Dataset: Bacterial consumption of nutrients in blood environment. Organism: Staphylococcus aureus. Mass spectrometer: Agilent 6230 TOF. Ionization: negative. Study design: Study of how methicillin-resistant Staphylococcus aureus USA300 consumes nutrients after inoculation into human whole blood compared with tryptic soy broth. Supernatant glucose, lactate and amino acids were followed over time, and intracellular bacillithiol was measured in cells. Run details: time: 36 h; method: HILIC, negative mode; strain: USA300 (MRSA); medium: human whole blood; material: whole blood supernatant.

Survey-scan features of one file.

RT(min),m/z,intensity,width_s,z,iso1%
1.21,122.975,9.2e3,7,-,-
1.21,183.918,8.7e3,4,-,-
1.21,155.864,8.6e3,6,-,-
1.22,157.009,3.6e4,11,-,-
1.22,443.176,3.0e4,12,-,-
1.22,370.159,2.7e4,10,-,-
1.22,199.968,2.5e4,7,-,-
1.22,376.160,2.4e4,10,-,-
1.22,87.008,2.3e4,13,-,-
1.22,476.156,1.8e4,5,-,-
1.22,291.054,1.8e4,4,-,-
1.22,313.165,1.8e4,8,-,-
1.22,514.245,1.7e4,7,-,-
1.22,160.058,1.7e4,9,-,-
1.22,528.255,1.6e4,8,-,-
1.22,327.181,1.6e4,15,-,-
1.22,142.987,1.6e4,9,-,-
1.22,144.923,1.5e4,4,-,-
1.22,519.160,1.5e4,11,-,-
1.22,299.148,8.7e3,8,-,-
1.22,409.138,8.4e3,5,-,-
1.24,282.000,2.8e4,8,-,-
1.24,354.137,2.1e4,6,-,-
1.24,223.045,1.7e4,8,-,-
1.24,130.049,1.6e4,8,-,-
1.24,70.000,1.4e4,18,-,-
1.24,355.085,1.3e4,5,-,-
1.24,820.319,9.7e3,6,-,-
1.24,237.075,7.8e3,7,-,-
1.26,271.064,2.9e4,8,-,-
1.26,362.064,2.8e4,8,-,-
1.26,313.076,2.7e4,8,-,-
1.26,298.029,2.5e4,8,-,-
1.26,300.029,2.4e4,5,-,-
1.26,473.152,1.7e4,9,-,-
1.26,388.117,1.4e4,5,-,-
1.26,520.910,1.3e4,7,-,-
1.26,1022.065,1.1e4,13,-,-
1.27,161.009,3.9e4,5,-,-
1.27,326.083,2.4e4,10,-,-
1.27,214.956,2.1e4,5,-,-
1.27,356.146,1.9e4,6,-,-
1.27,216.953,1.8e4,5,-,-
1.27,999.925,1.6e4,6,-,-
1.27,1001.922,1.5e4,5,-,-
1.27,364.066,1.1e4,5,-,-
1.27,342.053,9.7e3,4,-,-
1.29,152.012,1.4e4,9,-,-
1.29,176.900,1.1e4,5,-,-
1.31,323.038,2.0e4,4,-,-
1.31,132.028,1.8e4,8,-,-
1.31,386.119,1.3e4,4,-,-
1.32,190.019,3.1e4,6,-,-
1.34,129.032,2.4e4,4,-,-
1.36,1161.059,3.9e4,8,-,-
1.36,511.303,3.9e4,5,-,-
1.36,1131.059,3.8e4,8,-,-
1.36,1171.064,3.8e4,8,-,-
1.36,1147.059,3.8e4,8,-,-
1.36,1175.061,3.8e4,8,-,-
1.36,1163.059,3.8e4,8,1,50
1.36,1185.062,3.8e4,8,-,-
1.36,1173.061,3.8e4,8,-,-
1.36,1169.062,3.7e4,8,-,-
1.36,1159.059,3.7e4,8,-,-
1.36,1167.061,3.6e4,8,-,-
1.36,1191.063,3.6e4,8,-,-
1.36,1183.063,3.5e4,8,-,-
1.36,1187.063,3.5e4,7,-,-
1.36,1179.063,3.5e4,8,-,-
1.36,1193.061,3.5e4,8,-,-
1.36,1177.063,3.5e4,8,-,-
1.36,1195.063,3.5e4,8,-,-
1.36,1197.063,3.3e4,8,-,-
1.36,806.008,2.3e4,7,-,-
1.36,1038.043,2.1e4,8,-,-
1.37,747.018,4.0e4,8,-,-
1.37,773.023,4.0e4,8,-,-
1.37,759.022,3.9e4,8,-,-
1.37,745.019,3.9e4,8,-,-
1.37,1157.061,3.8e4,8,-,-
1.37,739.020,3.7e4,8,-,-
1.37,731.019,3.7e4,8,-,-
1.37,751.019,3.7e4,8,-,-
1.37,755.021,3.6e4,7,-,-
1.37,1181.061,3.6e4,8,-,-
1.37,757.021,3.6e4,8,-,-
1.37,721.017,3.5e4,8,-,-
1.37,729.018,3.5e4,8,-,-
1.37,743.021,3.5e4,8,-,-
1.37,1189.062,3.5e4,8,-,-
1.37,727.019,3.4e4,9,-,-
1.37,713.018,3.4e4,6,-,-
1.37,741.021,3.3e4,9,-,-
1.37,733.018,3.3e4,8,-,-
1.37,719.017,3.2e4,8,-,-
1.37,725.019,3.2e4,8,-,-
1.37,681.015,3.1e4,7,-,-
1.37,689.014,3.1e4,7,-,-
1.37,671.013,3.1e4,7,-,-
1.37,699.017,3.1e4,7,-,-
1.37,701.012,3.0e4,7,-,-
1.37,715.016,3.0e4,8,-,-
1.37,695.017,3.0e4,8,-,-
1.37,454.122,2.8e4,4,-,-
1.37,693.016,2.8e4,5,-,-
1.37,685.016,2.8e4,7,-,-
1.37,711.019,2.8e4,8,-,-
1.37,709.019,2.7e4,8,-,-
1.37,193.814,2.7e4,7,-,-
1.37,667.016,2.7e4,8,-,-
1.37,984.024,2.7e4,8,-,-
1.37,705.018,2.7e4,7,-,-
1.37,697.015,2.6e4,7,-,-
1.37,621.015,2.6e4,8,-,-
1.37,639.013,2.6e4,7,-,-
1.37,507.010,2.6e4,8,-,-
1.37,679.011,2.6e4,5,-,-
1.37,635.014,2.6e4,7,-,-
1.37,683.014,2.5e4,7,-,-
1.37,539.012,2.5e4,8,-,-
1.37,653.014,2.5e4,7,-,-
1.37,657.008,2.4e4,7,-,-
1.37,589.010,2.4e4,6,-,-
1.37,960.030,2.4e4,4,-,-
1.37,663.017,2.4e4,6,-,-
1.37,675.018,2.4e4,5,-,-
1.37,557.009,2.3e4,7,-,-
1.37,645.013,2.3e4,5,-,-
1.37,665.015,2.3e4,7,-,-
1.37,687.014,2.3e4,7,-,-
1.37,633.011,2.3e4,5,-,-
1.37,677.017,2.3e4,7,-,-
1.37,649.015,2.3e4,7,-,-
1.37,673.012,2.3e4,7,-,-
1.37,655.012,2.3e4,5,-,-
1.37,637.011,2.2e4,5,-,-
1.37,603.012,2.2e4,6,-,-
1.37,617.012,2.2e4,7,-,-
1.37,567.014,2.1e4,5,-,-
1.37,631.013,2.0e4,6,-,-
1.37,661.020,2.0e4,5,-,-
1.37,659.019,2.0e4,6,-,-
1.37,587.007,1.9e4,5,-,-
1.37,613.014,1.9e4,4,-,-
1.37,878.039,1.9e4,4,-,-
1.37,605.009,1.9e4,5,-,-
1.39,357.202,3.7e4,7,-,-
1.39,335.234,2.6e4,5,-,-
1.41,175.828,3.6e4,4,-,-
1.41,375.119,2.6e4,7,-,-
1.42,294.923,4.0e4,4,-,-
1.42,453.024,3.7e4,6,-,-
1.42,573.000,2.4e4,7,-,-
1.44,798.846,3.3e4,5,-,-
1.44,442.999,3.2e4,7,-,-
1.44,410.994,3.1e4,5,-,-
1.44,532.840,2.8e4,4,-,-
1.44,307.003,2.8e4,6,-,-
1.44,216.927,2.7e4,6,-,-
1.44,728.794,2.6e4,4,-,-
1.44,238.978,2.6e4,8,-,-
1.44,156.924,2.4e4,5,-,-
1.44,525.003,2.3e4,6,-,-
1.44,493.000,2.1e4,5,-,-
1.44,420.999,2.0e4,4,-,-
1.44,471.005,1.8e4,4,-,-
1.44,485.007,1.7e4,4,-,-
1.46,700.869,3.8e4,5,-,-
1.46,296.986,3.5e4,5,-,-
1.46,72.943,3.4e4,4,-,-
1.46,175.980,3.2e4,7,-,-
1.46,224.984,2.8e4,4,-,-
1.46,326.994,2.7e4,6,-,-
1.46,286.980,2.6e4,4,-,-
1.46,407.004,2.5e4,4,-,-
1.46,287.996,2.0e4,6,-,-
1.46,455.011,2.0e4,4,-,-
1.46,329.151,1.9e4,4,-,-
1.47,495.301,3.3e4,4,-,-
1.47,376.061,3.2e4,4,-,-
1.47,129.019,3.1e4,5,-,-
1.47,177.039,2.7e4,4,-,-
1.47,136.945,2.0e4,9,-,-
1.47,477.214,1.5e4,4,-,-
1.49,619.287,3.7e4,5,-,-
1.49,599.318,3.3e4,5,-,-
1.49,493.210,3.3e4,10,1,30
1.49,491.231,2.6e4,4,-,-
1.49,787.315,2.0e4,4,-,-
1.49,507.225,2.0e4,4,-,-
1.49,767.347,2.0e4,3,-,-
1.49,80.916,1.2e4,4,-,-
1.51,341.038,3.8e4,4,-,-
1.51,361.972,3.2e4,4,-,-
1.51,131.069,2.9e4,6,-,-
1.51,220.952,2.3e4,24,-,-
1.51,643.103,2.0e4,6,-,-
1.51,545.128,2.0e4,5,-,-
1.51,453.033,1.7e4,5,-,-
1.51,439.015,1.7e4,5,-,-
1.51,459.948,1.4e4,4,-,-
1.51,471.125,1.2e4,12,-,-
1.51,489.121,9.7e3,5,-,-
1.51,582.913,9.0e3,4,-,-
1.51,1055.896,8.0e3,5,-,-
1.51,526.072,7.2e3,5,-,-
1.52,273.036,3.5e4,8,-,-
1.52,144.922,2.8e4,11,-,-
1.52,558.930,2.1e4,5,-,-
1.52,284.985,1.8e4,15,-,-
1.52,381.044,1.8e4,6,-,-
1.52,531.005,1.7e4,7,-,-
1.52,486.913,1.4e4,5,-,-
1.52,700.175,1.3e4,7,-,-
1.52,494.101,1.2e4,6,-,-
1.52,456.103,1.1e4,8,-,-
1.52,483.194,8.2e3,4,-,-
1.54,479.021,3.4e4,7,-,-
1.54,210.912,2.7e4,13,-,-
1.54,308.991,2.7e4,7,-,-
1.54,576.998,1.6e4,7,-,-
1.54,524.103,1.6e4,7,-,-
1.54,680.858,1.5e4,5,-,-
1.54,412.125,1.2e4,5,-,-
1.54,396.012,1.1e4,7,-,-
1.54,381.105,1.1e4,6,-,-
1.54,378.914,7.9e3,7,-,-
1.54,131.031,6.5e3,9,-,-
1.56,117.054,3.4e4,9,-,-
1.56,233.947,2.1e4,10,-,-
1.56,719.204,1.1e4,7,-,-
1.56,335.956,9.4e3,6,-,-
1.56,433.932,8.3e3,5,-,-
1.56,496.862,6.8e3,7,-,-
1.57,608.835,1.5e4,23,-,-
1.57,632.786,1.2e4,15,-,-
1.57,62.964,1.0e4,9,-,-
1.57,140.001,9.7e3,7,-,-
1.57,405.999,9.7e3,9,-,-
1.57,454.110,7.7e3,7,-,-
1.57,486.048,7.4e3,7,-,-
1.57,826.772,7.3e3,8,-,-
1.57,516.838,6.8e3,7,-,-
1.57,872.307,6.7e3,8,-,-
1.59,555.212,3.3e4,16,1,30
1.59,653.189,2.9e4,14,1,32
1.59,571.130,2.2e4,12,-,-
1.59,1115.949,2.2e4,11,-,-
1.59,586.853,2.1e4,12,-,-
1.59,503.976,1.2e4,9,-,-
1.59,869.066,1.0e4,6,-,-
1.59,664.251,8.6e3,6,-,-
1.59,525.956,8.1e3,7,-,-
1.59,623.934,7.2e3,6,-,-
1.59,92.006,6.6e3,8,-,-
1.61,442.086,3.8e4,11,-,-
1.61,769.109,3.6e4,9,1,28
1.61,867.086,3.2e4,9,-,-
1.61,392.904,2.3e4,16,-,-
1.61,747.129,1.1e4,6,-,-
1.61,965.064,9.5e3,8,-,-
1.61,671.129,9.0e3,8,-,-
1.61,670.040,8.1e3,11,-,-
1.62,550.084,2.6e4,14,-,-
1.62,453.193,2.4e4,7,-,-
1.62,413.098,1.4e4,11,-,-
1.62,987.046,8.9e3,10,-,-
1.62,768.019,8.1e3,13,-,-
1.62,535.151,8.0e3,5,-,-
1.62,1085.027,7.5e3,8,-,-
1.64,629.191,1.1e4,14,-,-
1.64,860.483,8.2e3,8,-,-
1.64,631.203,7.8e3,9,-,-
1.64,998.475,7.0e3,4,-,-
1.66,650.226,2.8e4,9,1,36
1.66,231.967,2.7e4,14,-,-
1.66,182.996,6.7e3,12,-,-
1.67,362.030,2.8e4,8,-,-
1.67,507.122,2.4e4,22,-,-
1.67,89.022,2.4e4,10,-,-
1.67,364.054,2.2e4,12,-,-
1.67,741.301,1.5e4,7,-,-
1.67,860.179,1.4e4,8,-,-
1.67,443.083,1.2e4,17,-,-
1.67,862.498,1.0e4,7,-,-
1.67,438.034,9.0e3,15,-,-
1.67,582.182,7.7e3,7,-,-
1.69,263.017,3.9e4,9,-,-
1.69,622.273,3.9e4,9,1,29
1.69,296.004,3.8e4,11,-,-
1.69,261.035,3.6e4,5,-,-
1.69,391.982,3.2e4,11,-,-
1.69,275.015,3.1e4,5,-,-
1.69,259.017,2.9e4,7,-,-
1.69,524.296,2.7e4,9,1,27
1.69,459.205,2.5e4,9,-,-
1.69,473.218,2.4e4,11,-,-
1.69,306.938,2.3e4,14,-,-
1.69,388.062,1.9e4,15,-,-
1.69,719.318,1.5e4,6,-,-
1.69,838.196,1.5e4,9,-,-
1.69,491.040,1.4e4,4,-,-
1.69,327.091,1.3e4,6,-,-
1.69,520.258,1.2e4,4,-,-
1.69,611.880,1.2e4,7,-,-
1.69,533.223,1.1e4,21,-,-
1.69,340.053,1.0e4,20,-,-
1.69,740.222,1.0e4,7,-,-
1.69,465.187,9.9e3,13,-,-
1.69,646.260,9.8e3,8,-,-
1.69,970.473,9.8e3,6,-,-
1.69,368.083,7.0e3,4,-,-
1.71,511.940,4.0e4,14,-,-
1.71,175.058,3.8e4,5,-,-
1.71,157.024,3.6e4,4,-,-
1.71,378.857,3.3e4,6,-,-
1.71,414.855,3.1e4,13,-,-
1.71,354.886,3.1e4,8,-,-
1.71,320.062,3.0e4,12,-,-
1.71,226.053,3.0e4,4,-,-
1.71,161.043,2.8e4,8,-,-
1.71,403.058,2.6e4,8,-,-
1.71,274.920,2.3e4,8,-,-
1.71,198.024,2.2e4,9,-,-
1.71,655.254,1.9e4,6,-,-
1.71,505.238,1.7e4,7,-,-
1.71,159.022,1.6e4,4,-,-
1.71,618.244,1.5e4,10,-,-
1.71,298.024,1.4e4,25,-,-
1.71,556.792,1.4e4,7,-,-
1.71,303.021,1.4e4,5,-,-
1.71,300.886,1.4e4,5,-,-
1.71,85.028,1.3e4,24,-,-
1.71,458.821,1.3e4,5,-,-
1.71,624.203,1.2e4,7,-,-
1.71,117.017,1.1e4,16,-,-
1.71,419.054,1.0e4,6,-,-
1.71,130.994,9.7e3,11,-,-
1.71,508.897,9.1e3,13,-,-
1.71,401.063,7.1e3,9,-,-
1.71,331.054,7.0e3,10,-,-
1.71,590.240,6.9e3,12,-,-
1.72,500.231,2.9e4,10,-,-
1.72,609.917,2.7e4,14,-,-
1.72,316.893,2.7e4,7,-,-
1.72,734.216,2.6e4,8,-,-
1.72,286.032,2.5e4,7,-,-
1.72,396.855,2.1e4,10,-,-
1.72,573.172,2.1e4,5,-,-
1.72,380.852,1.7e4,8,-,-
1.72,354.125,1.6e4,9,-,-
1.72,413.965,1.6e4,13,-,-
1.72,262.040,1.6e4,15,-,-
1.72,537.208,1.4e4,6,-,-
1.72,836.483,1.3e4,7,-,-
1.72,362.859,1.2e4,7,-,-
1.72,80.916,1.2e4,13,-,-
1.72,334.068,1.2e4,17,-,-
1.72,831.122,1.1e4,8,-,-
1.72,445.193,1.0e4,11,-,-
1.72,508.194,1.0e4,10,-,-
1.72,389.066,9.6e3,8,-,-
1.72,410.922,9.3e3,10,-,-
1.72,530.107,9.1e3,8,-,-
1.72,341.196,8.7e3,14,-,-
1.72,415.077,7.1e3,7,-,-
1.74,514.247,3.7e4,10,-,-
1.74,528.261,2.9e4,10,-,-
1.74,87.007,2.3e4,27,-,-
1.74,208.957,2.3e4,17,-,-
1.74,298.885,2.2e4,7,-,-
1.74,174.946,2.1e4,10,-,-
1.74,354.065,2.1e4,7,-,-
1.74,507.206,2.1e4,12,-,-
1.74,88.987,2.0e4,10,-,-
1.74,412.141,1.9e4,15,-,-
1.74,384.080,1.9e4,11,-,-
1.74,486.206,1.8e4,7,-,-
1.74,324.022,1.7e4,17,-,-
1.74,224.025,1.7e4,7,-,-
1.74,163.033,1.6e4,15,-,-
1.74,225.031,1.6e4,5,-,-
1.74,330.958,1.6e4,11,-,-
1.74,213.008,1.5e4,26,-,-
1.74,59.014,1.4e4,7,-,-
1.74,951.080,1.3e4,10,-,-
1.74,387.038,1.3e4,7,-,-
1.74,190.032,1.3e4,12,-,-
1.74,359.039,1.2e4,16,-,-
1.74,853.103,1.1e4,9,-,-
1.74,542.276,1.1e4,6,-,-
1.74,337.048,1.1e4,11,-,-
1.74,118.996,9.4e3,62,-,-
1.74,252.016,8.8e3,6,-,-
1.74,575.176,8.5e3,7,-,-
1.74,373.058,7.8e3,6,-,-
1.74,290.006,7.7e3,12,-,-
1.74,820.486,7.2e3,5,-,-
1.74,849.368,6.7e3,5,-,-
